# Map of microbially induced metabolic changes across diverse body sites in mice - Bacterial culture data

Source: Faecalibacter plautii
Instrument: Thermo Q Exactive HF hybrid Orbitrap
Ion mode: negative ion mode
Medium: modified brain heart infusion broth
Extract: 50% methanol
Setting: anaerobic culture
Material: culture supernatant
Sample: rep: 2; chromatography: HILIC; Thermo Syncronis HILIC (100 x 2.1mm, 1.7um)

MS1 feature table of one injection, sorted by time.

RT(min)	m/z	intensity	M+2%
6.96	112.963	1.1e5	-
6.96	416.881	4.0e4	-
6.96	344.217	2.3e4	-
6.96	605.997	1.7e4	-
6.96	112.995	1.7e4	-
6.96	402.906	1.6e4	-
6.96	547.965	1.4e4	-
6.96	418.009	1.3e4	-
6.96	521.911	1.2e4	-
6.96	350.095	1.2e4	-
6.96	621.971	1.1e4	-
6.96	646.854	1.1e4	-
6.99	151.996	1.7e4	-
6.99	181.965	1.5e4	-
7.00	536.882	8.7e4	8
7.00	317.950	6.6e4	-
7.00	588.895	5.7e4	-
7.00	604.869	3.9e4	-
7.00	250.963	3.6e4	-
7.00	259.981	3.4e4	-
7.00	484.868	3.2e4	-
7.00	280.907	3.1e4	-
7.00	327.968	2.9e4	-
7.00	266.931	2.6e4	-
7.00	180.878	2.5e4	-
7.00	224.998	1.9e4	-
7.00	656.882	1.8e4	-
7.00	672.856	1.8e4	-
7.00	395.955	1.6e4	-
7.00	620.843	1.6e4	-
7.00	360.972	1.4e4	-
7.00	463.942	1.2e4	-
7.00	346.062	1.2e4	-
7.00	383.228	1.1e4	-
7.01	348.894	4.5e4	-
7.01	342.876	2.5e4	-
7.01	552.856	2.3e4	-
7.01	334.918	2.0e4	-
7.01	241.092	1.3e4	-
7.01	470.893	1.1e4	-
7.01	602.052	1.1e4	-
7.02	611.005	3.0e4	-
7.02	488.059	2.7e4	-
7.02	182.976	2.3e4	-
7.02	129.975	2.0e4	-
7.02	334.176	1.6e4	-
7.02	694.966	1.3e4	-
7.02	532.989	1.2e4	-
7.02	287.970	1.2e4	-
7.02	95.976	1.1e4	-
7.03	423.017	1.1e5	-
7.03	84.990	8.3e4	-
7.03	543.017	7.1e4	-
7.03	491.004	6.7e4	-
7.03	329.027	6.4e4	31
7.03	429.152	5.0e4	-
7.03	261.040	5.0e4	-
7.03	293.051	4.2e4	-
7.03	558.991	4.0e4	-
7.03	349.011	3.9e4	-
7.03	278.074	3.9e4	-
7.03	497.140	2.9e4	-
7.03	225.063	2.8e4	-
7.03	410.863	2.7e4	-
7.03	397.014	2.7e4	-
7.03	488.187	2.4e4	-
7.03	263.037	2.1e4	-
7.03	678.992	1.9e4	-
7.03	565.127	1.8e4	-
7.03	465.001	1.8e4	-
7.03	116.050	1.7e4	-
7.03	484.986	1.6e4	-
7.03	309.024	1.6e4	-
7.03	626.978	1.5e4	-
7.03	556.174	1.4e4	-
7.03	345.001	1.4e4	-
7.03	445.126	1.3e4	-
7.03	412.988	1.2e4	-
7.03	206.048	1.2e4	-
7.03	480.975	1.1e4	-
7.03	506.978	1.1e4	-
7.03	574.965	1.1e4	-
7.04	269.111	7.4e4	-
7.04	416.998	2.9e4	-
7.04	112.977	1.9e4	-
7.04	311.106	1.5e4	-
7.04	552.973	1.3e4	-
7.04	249.087	1.2e4	-
7.04	194.891	1.2e4	-
7.04	633.114	1.1e4	-
7.04	277.014	1.1e4	-
7.05	113.007	1.1e5	-
7.05	420.072	3.6e4	-
7.05	352.085	3.4e4	-
7.05	202.127	3.1e4	-
7.05	376.186	2.3e4	-
7.05	534.065	2.2e4	-
7.05	337.098	2.1e4	-
7.05	455.100	2.0e4	-
7.05	150.055	1.7e4	-
